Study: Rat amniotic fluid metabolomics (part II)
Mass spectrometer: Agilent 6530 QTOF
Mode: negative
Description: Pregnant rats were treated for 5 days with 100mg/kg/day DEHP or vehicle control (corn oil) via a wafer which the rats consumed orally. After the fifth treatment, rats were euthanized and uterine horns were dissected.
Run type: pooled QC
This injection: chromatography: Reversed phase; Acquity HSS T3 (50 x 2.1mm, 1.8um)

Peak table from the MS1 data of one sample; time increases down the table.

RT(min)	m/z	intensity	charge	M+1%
19.99	359.223	4.3e3	-	-
19.99	403.211	3.0e3	1	28
20.00	311.222	5.1e3	1	20
20.00	528.178	4.2e3	1	42
20.02	406.072	6.6e3	-	-
20.02	413.120	6.5e3	-	-
20.02	475.092	5.0e3	-	-
20.03	707.239	3.3e3	-	-
20.03	754.193	2.4e3	-	-
20.03	757.489	2.2e3	1	45
20.03	635.347	1.6e3	-	-
20.04	629.221	3.0e3	-	-
20.04	741.176	2.6e3	-	-
20.04	613.374	2.4e3	1	42
20.04	269.838	1.7e3	-	-
20.05	257.819	8.5e3	-	-
20.05	255.822	8.3e3	-	-
20.05	336.107	5.4e3	-	-
20.05	160.841	3.7e3	-	-
20.05	162.839	3.3e3	-	-
20.05	259.816	3.2e3	-	-
20.05	191.861	3.1e3	-	-
20.05	935.372	2.2e3	-	-
20.05	338.105	2.0e3	-	-
20.05	517.303	1.9e3	-	-
20.05	529.270	1.8e3	-	-
20.06	417.060	3.8e3	1	35
20.06	734.174	2.0e3	-	-
20.06	435.039	9.3e3	-	-
20.06	420.022	5.5e3	-	-
20.06	422.029	4.2e3	-	-
20.06	654.213	4.1e3	1	58
20.06	451.014	2.1e3	-	-
20.06	709.264	2.1e3	-	-
20.06	446.048	1.5e3	-	-
20.07	690.190	7.1e3	1	47
20.07	875.403	6.1e3	1	48
20.07	134.893	4.5e3	-	-
20.07	437.092	4.0e3	-	-
20.07	938.356	3.4e3	-	-
20.07	337.237	3.2e3	-	-
20.07	205.839	3.2e3	-	-
20.07	976.346	2.6e3	-	-
20.07	953.394	2.2e3	1	62
20.07	649.190	2.0e3	-	-
20.07	664.194	2.0e3	-	-
20.07	674.220	1.9e3	-	-
20.07	423.041	1.6e3	-	-
20.07	271.836	1.5e3	-	-
20.08	403.018	9.1e3	1	24
20.08	695.249	7.6e3	-	-
20.08	121.029	7.2e3	-	-
20.08	147.008	5.2e3	-	-
20.08	932.366	4.6e3	1	60
20.08	647.196	4.2e3	-	-
20.08	662.196	4.1e3	-	-
20.08	685.160	3.7e3	-	-
20.08	855.417	3.0e3	1	69
20.08	617.271	3.0e3	1	41
20.08	904.380	2.6e3	1	56
20.08	444.062	2.5e3	-	-
20.08	876.404	2.5e3	-	-
20.08	451.111	2.0e3	-	-
20.08	631.281	1.8e3	-	-
20.08	411.108	1.7e3	-	-
20.08	903.410	1.5e3	-	-
20.09	127.113	9.9e3	-	-
20.09	645.249	9.3e3	1	40
20.09	887.368	8.5e3	1	55
20.09	636.230	4.9e3	-	-
20.09	696.236	4.9e3	-	-
20.09	464.078	4.4e3	1	42
20.09	627.374	4.1e3	1	42
20.09	110.976	2.6e3	-	-
20.09	281.152	2.3e3	-	-
20.09	457.209	2.1e3	-	-
20.09	421.029	1.9e3	-	-
20.09	361.121	1.9e3	-	-
20.09	283.263	1.8e3	-	-
20.09	978.345	1.5e3	-	-
20.10	939.373	3.5e3	1	49
20.10	450.088	3.3e3	-	-
20.10	205.160	3.1e3	-	-
20.10	561.305	3.0e3	1	41
20.10	657.205	2.6e3	-	-
20.10	407.012	2.1e3	-	-
20.10	452.011	2.0e3	-	-
20.10	387.122	1.6e3	-	-
20.10	917.403	1.5e3	-	-
20.10	686.224	1.5e3	-	-
20.11	405.015	6.3e3	-	-
20.11	593.254	3.1e3	-	-
20.11	692.191	3.0e3	-	-
20.11	880.420	2.7e3	-	-
20.11	648.197	1.8e3	-	-
20.11	136.890	1.8e3	-	-
20.11	977.350	1.5e3	-	-
20.11	450.012	9.8e3	-	-
20.11	437.036	6.3e3	-	-
20.11	589.373	3.1e3	-	-
